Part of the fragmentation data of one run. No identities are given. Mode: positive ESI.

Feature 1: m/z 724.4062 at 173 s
88.1126 (13) 581.2426 (2) 635.4438 (2) 637.3011 (5) 659.2852 (36) 675.2578 (11) 675.4400 (6) 695.3551 (100) 724.4074 (61)

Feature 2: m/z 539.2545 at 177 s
131.0861 (2) 133.0629 (3) 159.0788 (11) 184.0721 (21) 199.1200 (2) 235.1491 (2) 263.1270 (8) 307.1160 (5) 379.2809 (3) 391.2827 (3)
397.1980 (10) 411.1772 (6) 466.3245 (10) 483.1911 (4) 510.3899 (50) 520.3751 (4) 521.4254 (2) 531.2705 (100) 531.3861 (2) 539.2536 (16)

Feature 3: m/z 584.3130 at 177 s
131.0848 (4) 159.0797 (33) 175.0142 (4) 184.0717 (19) 231.0761 (3) 263.1245 (8) 307.1225 (3) 353.2627 (4) 397.1989 (8) 411.1730 (4)
466.3252 (8) 483.1913 (7) 510.3479 (3) 510.3870 (39) 520.3741 (6) 521.3699 (3) 531.2727 (100) 538.3839 (58) 539.2516 (56) 539.3909 (24)
539.4262 (4) 584.3120 (29)

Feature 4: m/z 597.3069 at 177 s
59.0629 (25) 159.0788 (34) 175.0139 (7) 184.0725 (9) 231.0779 (8) 235.1497 (4) 263.1299 (6) 379.2777 (7) 397.2028 (11) 411.1766 (12)
455.1353 (7) 466.3206 (9) 483.1900 (17) 510.3871 (48) 521.3714 (5) 531.2713 (100) 538.3829 (60) 539.2561 (70) 539.3834 (22) 562.4949 (4)
584.3137 (45) 597.3019 (51)

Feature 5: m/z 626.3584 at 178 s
88.1121 (4) 263.2359 (2) 281.2455 (4) 299.2572 (4) 317.2684 (4) 339.2481 (15) 417.3710 (2) 531.2723 (4) 538.3859 (3) 539.2542 (3)
579.4955 (4) 584.3131 (2) 597.3066 (4) 610.4301 (4) 619.3772 (4) 619.4870 (100) 626.3582 (14)

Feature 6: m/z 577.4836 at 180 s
119.0851 (22) 120.0884 (8) 133.0642 (6) 263.1270 (7) 264.1299 (5) 307.1164 (2) 397.2001 (3) 398.2029 (8) 412.1815 (4) 531.2716 (6)
532.2755 (100) 559.4688 (2) 577.4792 (4)

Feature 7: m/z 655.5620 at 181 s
59.0628 (5) 263.1271 (3) 264.1291 (3) 397.1985 (3) 398.2020 (7) 412.1826 (4) 525.1783 (2) 526.1815 (7) 531.2725 (6) 532.2747 (89)
577.3328 (35) 577.4782 (4) 581.2398 (6) 582.2436 (34) 637.3037 (2) 638.3063 (100) 655.5587 (34)

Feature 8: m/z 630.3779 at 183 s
100.1115 (3) 119.0860 (5) 263.1266 (13) 371.0952 (5) 397.2004 (10) 411.1793 (5) 531.2704 (100) 553.2523 (41) 554.2469 (10) 554.2615 (15)
569.2253 (10) 569.3947 (3) 576.3231 (24) 582.1998 (4) 589.3245 (90) 589.4687 (4) 618.1755 (4) 618.3152 (3) 618.3776 (40) 618.4492 (3)
618.4774 (13) 630.3769 (8)

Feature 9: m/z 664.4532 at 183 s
184.0735 (17) 243.0976 (4) 263.1280 (11) 337.2299 (3) 397.2014 (10) 411.1737 (8) 529.5881 (3) 531.2702 (100) 553.2502 (31) 554.2554 (15)
569.2330 (7) 576.3303 (23) 589.3244 (70) 589.4231 (5) 589.4687 (2) 612.3956 (2) 618.3802 (20) 618.4783 (22) 618.5721 (2) 630.3711 (5)
630.3973 (4) 664.4500 (33)

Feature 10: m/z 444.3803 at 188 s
59.0622 (6) 184.0723 (2) 341.2354 (5) 342.2370 (15) 359.2412 (4) 360.2478 (11) 367.2788 (100) 381.2925 (14) 384.2498 (5) 431.1827 (3)
431.3514 (6) 431.3902 (5)

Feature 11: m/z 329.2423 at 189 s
215.0294 (3) 233.0378 (14) 253.2460 (11) 302.3004 (16) 327.2856 (79) 329.2402 (100)

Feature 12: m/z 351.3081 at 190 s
137.1334 (1) 151.1470 (2) 155.0798 (1) 253.2527 (8) 271.2671 (1) 284.2947 (1) 302.3011 (3) 327.0774 (5) 327.1906 (2) 327.2370 (2)
327.2886 (26) 328.0819 (4) 329.2392 (28) 333.3055 (1) 345.1429 (1) 345.2189 (3) 345.2386 (1) 345.2961 (6) 351.3064 (100)

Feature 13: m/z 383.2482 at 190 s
235.2382 (2) 253.2513 (20) 271.2620 (6) 313.3112 (3) 327.0731 (3) 327.2879 (100) 329.2431 (8) 341.2350 (16) 345.2975 (49) 351.3065 (40)
359.2445 (9) 362.3225 (6) 383.2519 (8)

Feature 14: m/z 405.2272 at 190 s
235.2408 (2) 253.2519 (17) 271.2582 (7) 313.3135 (3) 323.2243 (3) 327.2878 (100) 329.2410 (8) 331.3232 (2) 341.2372 (35) 345.2185 (5)
345.2981 (51) 351.3059 (52) 359.2452 (20) 362.3349 (5) 383.2578 (22) 383.3301 (17) 401.2928 (5) 405.2242 (11)

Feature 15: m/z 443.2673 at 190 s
253.2518 (14) 271.2654 (5) 313.3101 (4) 323.2254 (6) 327.2225 (6) 327.2877 (100) 329.2357 (5) 341.2343 (62) 345.2268 (4) 345.2964 (57)
351.3082 (39) 359.2462 (38) 362.3281 (4) 383.2493 (26) 383.2815 (14) 383.3265 (16) 401.2553 (7) 401.2922 (7) 405.2456 (5) 405.2911 (3)
415.2999 (3) 443.2732 (6)

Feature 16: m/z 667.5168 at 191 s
203.1420 (3) 219.1738 (100) 327.2189 (6) 327.2889 (13) 341.2363 (27) 345.2971 (8) 351.3070 (8) 359.2461 (12) 362.3251 (2) 383.2495 (9)
383.2761 (6) 401.2936 (5) 443.2650 (4) 443.3362 (7) 562.4838 (3) 580.3791 (4) 597.3981 (28) 597.4375 (12) 597.4900 (3) 607.4994 (11)
667.5168 (23)

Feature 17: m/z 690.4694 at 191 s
184.0723 (18) 219.1737 (100) 327.2175 (14) 327.2880 (24) 341.2354 (49) 345.2297 (18) 345.2985 (9) 351.3061 (12) 359.2455 (31) 383.2790 (18)
401.2531 (5) 401.2913 (6) 443.2990 (10) 443.3382 (11) 562.4862 (7) 580.3727 (9) 597.3994 (53) 597.4388 (19) 607.4933 (34) 630.4782 (8)
667.5140 (89) 690.4654 (70)

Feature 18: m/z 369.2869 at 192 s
237.1030 (4) 323.1678 (3) 341.2320 (39) 341.2521 (3) 355.2454 (4) 359.2481 (24) 359.2762 (4) 369.2865 (100)

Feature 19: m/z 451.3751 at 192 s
149.0226 (100) 167.0344 (12) 191.0688 (7) 209.0786 (7) 279.1624 (13) 341.0941 (10) 341.2040 (3) 341.2383 (15) 359.2449 (8) 369.1306 (4)
369.2864 (52) 383.2834 (7) 383.3041 (3) 389.2515 (5) 391.2817 (16) 401.2956 (9) 413.2219 (5) 413.2643 (72) 413.2964 (5) 413.3398 (3)
443.3577 (8) 451.3777 (56)

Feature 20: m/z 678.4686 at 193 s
184.0724 (11) 219.1739 (4) 220.1770 (5) 221.1795 (2) 339.2492 (10) 369.2875 (9) 391.2810 (3) 413.2630 (11) 451.3745 (10) 599.4048 (6)
599.4642 (24) 619.3331 (7) 619.4872 (100) 678.4689 (27)

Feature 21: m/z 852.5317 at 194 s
184.0718 (20) 369.2715 (4) 413.2626 (3) 443.2640 (10) 599.4660 (9) 607.4973 (6) 619.4871 (35) 653.4742 (6) 653.5030 (3) 667.5143 (55)
678.4623 (20) 727.5444 (5) 777.4600 (12) 793.4575 (7) 796.5352 (4) 814.5565 (14) 818.5148 (5) 818.5347 (6) 832.5642 (95) 836.5395 (100)
836.5996 (4) 852.5314 (73)

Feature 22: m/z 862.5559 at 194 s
184.0720 (10) 443.2729 (5) 619.4911 (14) 653.4781 (5) 667.5166 (21) 667.5552 (4) 677.4761 (10) 678.4683 (8) 777.4626 (7) 793.4509 (9)
801.4722 (14) 803.4730 (5) 814.5560 (6) 818.5314 (4) 832.5660 (46) 836.5337 (56) 842.5828 (5) 844.5541 (5) 852.4475 (3) 852.5322 (63)
860.5388 (100) 862.5515 (51)

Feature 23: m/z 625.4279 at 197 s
219.1720 (2) 384.1866 (3) 602.3531 (91) 602.4794 (19) 625.4297 (100)

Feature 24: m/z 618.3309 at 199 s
367.2813 (100) 421.3243 (3) 421.3625 (9) 618.3302 (29)

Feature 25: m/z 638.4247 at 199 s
59.0625 (28) 337.2345 (2) 367.2812 (100) 421.3257 (5) 421.3660 (11) 582.2410 (2) 593.3746 (2) 603.4584 (2) 618.1792 (5) 618.3298 (71)
618.4171 (2) 618.4775 (24) 621.3083 (6) 638.4269 (43)

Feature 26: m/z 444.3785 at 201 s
59.0622 (100) 131.0852 (3) 135.1178 (3) 149.1330 (5) 163.1468 (8) 175.1380 (3) 184.0734 (3) 193.1630 (5) 228.1925 (7) 244.1884 (4)
317.2837 (14) 324.2465 (3) 334.3110 (27) 342.2379 (10) 360.2524 (6) 399.2393 (4) 402.3035 (2) 431.2461 (5) 431.3002 (4) 431.3456 (7)
431.3824 (24) 444.3813 (22)

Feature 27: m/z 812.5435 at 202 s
184.0720 (25) 219.1716 (2) 597.3975 (8) 629.4696 (3) 753.4607 (4) 772.5445 (17) 776.5221 (3) 777.4211 (2) 790.5555 (85) 794.5273 (12)
812.5390 (100)

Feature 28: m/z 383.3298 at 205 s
157.0995 (1) 323.2226 (2) 327.2141 (1) 341.2346 (20) 355.2523 (1) 359.2456 (12) 365.3177 (1) 383.3289 (100)

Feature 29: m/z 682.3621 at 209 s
353.1866 (3) 552.4016 (3) 581.2672 (6) 637.3097 (100) 654.3246 (17) 682.3604 (21)

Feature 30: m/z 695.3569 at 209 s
59.0627 (9) 353.1851 (3) 393.0834 (2) 552.3979 (2) 581.2375 (2) 581.2731 (6) 637.3076 (100) 654.3306 (17) 682.3584 (42) 695.3549 (65)

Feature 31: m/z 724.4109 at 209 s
88.1128 (5) 353.1834 (2) 581.2744 (4) 637.3106 (69) 654.3313 (11) 682.3608 (31) 695.3535 (100)

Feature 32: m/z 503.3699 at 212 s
301.1417 (5) 307.1061 (3) 341.2291 (3) 363.1703 (10) 413.2644 (100) 419.2333 (5) 425.3223 (18) 475.2936 (6) 478.2726 (3) 478.3421 (3)
478.3880 (34) 492.3092 (8) 492.3999 (10) 503.3675 (96)

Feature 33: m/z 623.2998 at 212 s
59.0617 (6) 363.1744 (3) 413.2641 (55) 425.3257 (8) 475.2932 (5) 478.3237 (2) 478.3857 (23) 485.3585 (5) 492.3919 (5) 492.4039 (2)
503.3131 (3) 503.3688 (100) 623.2971 (10)

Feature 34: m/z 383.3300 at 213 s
149.0237 (72) 154.0780 (11) 177.0416 (35) 195.0152 (25) 195.0534 (9) 219.0572 (100) 237.0606 (31) 237.0969 (39) 279.0936 (49) 279.1156 (5)
279.1510 (4) 383.3287 (61)

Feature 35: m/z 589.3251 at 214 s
59.0624 (87) 119.0849 (12) 133.0655 (20) 149.0208 (25) 167.0335 (22) 177.0907 (5) 191.0688 (21) 209.0781 (28) 235.1489 (5) 263.1331 (14)
279.1588 (16) 307.1178 (11) 381.2923 (5) 383.3299 (18) 391.2802 (60) 391.3098 (9) 411.1862 (6) 429.2359 (22) 463.3777 (25) 531.2739 (100)
531.3719 (19) 589.3254 (75)

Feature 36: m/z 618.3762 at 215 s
88.1127 (16) 133.0679 (7) 149.0239 (8) 209.0782 (17) 228.2662 (8) 263.1291 (7) 279.0976 (13) 279.1534 (10) 383.3303 (12) 391.2838 (49)
397.1990 (9) 429.2277 (9) 429.2463 (5) 445.3641 (6) 463.3149 (11) 463.3749 (7) 531.2718 (69) 589.3277 (100) 589.3853 (5) 589.4176 (7)
589.4388 (11) 618.3846 (24)

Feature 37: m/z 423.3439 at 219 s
149.0597 (3) 149.1397 (1) 163.1470 (1) 184.0746 (1) 225.0419 (1) 226.2083 (1) 275.2747 (2) 293.1703 (1) 293.1919 (2) 293.2803 (3)
310.2045 (1) 310.2271 (1) 310.2629 (1) 310.3091 (25) 332.1869 (1) 332.2114 (1) 332.2908 (24) 365.3193 (2) 382.2916 (1) 423.3432 (100)

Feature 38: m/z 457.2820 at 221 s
145.0988 (10) 159.1146 (11) 173.0375 (6) 187.1402 (5) 191.0532 (5) 241.1974 (6) 303.1790 (12) 341.2353 (65) 355.2443 (9) 359.2475 (46)
367.2068 (5) 367.2447 (12) 367.2790 (7) 367.3346 (84) 383.2813 (13) 397.2692 (7) 397.2900 (20) 401.2910 (9) 415.2914 (6) 415.3048 (11)
443.3460 (11) 457.2841 (100)

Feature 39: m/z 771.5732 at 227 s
149.0224 (9) 184.0715 (7) 209.0800 (2) 381.2958 (4) 413.2648 (100) 753.5212 (16)

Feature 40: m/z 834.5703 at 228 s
184.0723 (12) 219.1730 (3) 336.1913 (2) 381.2949 (4) 413.2643 (100) 470.2278 (2) 554.3594 (2) 576.2698 (7) 632.3304 (5) 660.3999 (2)
688.3919 (4) 716.4570 (2) 753.5210 (23) 761.4772 (10) 771.5555 (36) 772.5198 (3) 775.4523 (4) 816.5602 (4) 817.5441 (68) 834.5735 (71)

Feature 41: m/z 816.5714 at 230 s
184.0725 (20) 644.4261 (1) 716.4803 (1) 778.5345 (12) 780.5417 (5) 796.5446 (22) 798.5571 (21) 814.5547 (30) 816.5706 (100)

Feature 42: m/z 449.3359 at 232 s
59.0625 (50) 149.0228 (100) 167.0330 (11) 191.0702 (3) 209.0804 (4) 279.1586 (8) 391.2829 (29) 449.3372 (11)

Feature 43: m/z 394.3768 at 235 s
59.0623 (45) 149.0232 (3) 150.0255 (3) 151.0277 (4) 195.1204 (3) 336.3228 (2) 341.0921 (4) 358.3072 (51) 377.3282 (2) 381.2969 (100)
381.3835 (14) 394.3783 (5)

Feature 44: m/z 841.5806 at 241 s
184.0728 (29) 564.4355 (8) 639.4839 (2) 656.2201 (5) 763.4782 (3) 804.5507 (86) 805.5579 (14) 822.5588 (100) 823.5663 (27) 841.5746 (67)

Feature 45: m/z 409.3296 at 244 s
57.0712 (4) 71.0865 (4) 121.0309 (2) 149.0227 (100) 150.0264 (46) 167.0337 (13) 168.0371 (7) 191.0704 (3) 209.0801 (2) 262.1543 (3)
279.1586 (4) 280.1629 (5) 348.3240 (22) 392.2874 (24) 409.3281 (23)

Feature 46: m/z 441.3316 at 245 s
149.0226 (17) 150.0249 (9) 156.1382 (3) 167.0320 (6) 168.0365 (3) 174.1474 (14) 191.0668 (5) 209.0825 (4) 279.1582 (3) 280.1609 (3)
297.2794 (28) 304.2929 (4) 348.3236 (14) 392.2880 (25) 409.3284 (21) 430.2483 (6) 430.3880 (100) 441.3324 (26)

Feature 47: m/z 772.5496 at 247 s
184.0721 (35) 301.1397 (3) 413.2646 (58) 754.5343 (97) 772.5446 (100)

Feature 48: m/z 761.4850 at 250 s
179.1058 (3) 184.0725 (14) 219.1734 (57) 326.3411 (3) 738.5077 (2) 743.5383 (15) 744.4551 (5) 756.5502 (100) 761.4819 (54)

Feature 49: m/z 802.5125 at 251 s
59.0626 (4) 179.1054 (2) 184.0721 (22) 219.1732 (51) 688.3920 (3) 743.5356 (29) 744.4559 (8) 756.5500 (54) 761.4785 (100) 761.5496 (19)
784.5714 (19) 785.4824 (3)

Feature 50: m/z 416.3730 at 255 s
57.0726 (6) 124.9969 (6) 133.0978 (7) 135.0798 (9) 147.0630 (14) 147.0780 (5) 184.0759 (14) 203.0707 (4) 241.1799 (16) 259.1898 (27)
326.2879 (11) 326.3409 (100) 357.3164 (5) 371.1967 (25) 371.2609 (10) 371.3124 (55) 371.3436 (6) 371.3954 (4) 381.3181 (11) 399.3268 (71)
399.3568 (3) 416.3687 (73)

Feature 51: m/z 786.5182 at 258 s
59.0631 (7) 163.1107 (2) 184.0719 (22) 219.1731 (68) 369.2412 (4) 425.3041 (14) 672.4011 (2) 728.4587 (11) 745.4857 (91) 745.6125 (2)
768.5505 (27) 786.5222 (100)

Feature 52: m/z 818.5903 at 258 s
184.0723 (17) 219.1730 (1) 635.4601 (2) 728.4549 (1) 745.4855 (4) 759.4537 (3) 768.5500 (3) 786.5132 (11) 800.5754 (21) 818.5853 (100)

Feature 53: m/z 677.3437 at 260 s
59.0630 (35) 196.1652 (2) 350.2143 (2) 350.3408 (100) 617.1801 (9) 617.4766 (2) 677.3439 (57)

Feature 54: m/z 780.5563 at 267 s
184.0723 (44) 597.5018 (2) 721.4882 (2) 756.5500 (100) 774.5598 (14) 780.5568 (28)

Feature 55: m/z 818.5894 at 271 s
184.0730 (12) 613.4791 (4) 678.4678 (1) 718.4984 (1) 737.4697 (6) 756.5511 (1) 759.4560 (1) 778.5354 (4) 796.5455 (24) 800.5796 (10)
815.9675 (1) 818.5895 (100)

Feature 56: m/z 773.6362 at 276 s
184.0727 (44) 185.0756 (6) 360.3236 (100) 436.3092 (10) 436.3387 (4) 697.6564 (12) 755.5416 (5) 756.5504 (11) 771.0762 (2)

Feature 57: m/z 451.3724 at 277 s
303.3025 (11) 321.3143 (17) 338.3408 (100) 411.3791 (5) 451.3755 (47)

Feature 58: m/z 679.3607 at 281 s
59.0631 (10) 643.2914 (46) 679.3632 (100)

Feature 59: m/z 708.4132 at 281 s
88.1136 (14) 643.2907 (3) 679.3630 (25) 706.1475 (1) 708.4139 (100)

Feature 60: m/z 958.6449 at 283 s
335.1761 (2) 509.1841 (8) 565.2461 (11) 621.3072 (100) 958.6403 (64)

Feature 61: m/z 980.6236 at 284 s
509.1836 (2) 565.2462 (2) 621.3085 (17) 643.2914 (100) 958.6389 (7) 980.6240 (34)

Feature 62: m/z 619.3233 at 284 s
159.0790 (3) 215.1401 (5) 223.0510 (28) 241.0623 (4) 271.2054 (9) 279.1121 (14) 283.1108 (2) 297.1237 (5) 335.1770 (7) 397.0593 (8)
453.1199 (20) 507.5791 (3) 509.1836 (71) 565.2466 (100) 569.2473 (4)

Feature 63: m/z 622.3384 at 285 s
215.1423 (4) 216.1451 (3) 223.0509 (15) 224.0541 (6) 241.0614 (2) 271.2043 (8) 272.2080 (9) 279.1134 (13) 280.1169 (9) 335.1759 (11)
336.1794 (15) 397.0577 (4) 398.0610 (3) 433.1505 (3) 434.1560 (4) 453.1203 (16) 454.1248 (21) 509.1831 (44) 510.1870 (100) 565.2451 (28)
566.2490 (83) 620.3248 (3)

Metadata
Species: Homo sapiens
Study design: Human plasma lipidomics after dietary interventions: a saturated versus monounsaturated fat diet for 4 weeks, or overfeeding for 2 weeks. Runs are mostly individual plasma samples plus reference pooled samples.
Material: plasma
Data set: Metabolomics Workbench ST000668 - GNPS - Diet manipulation on the lipidome
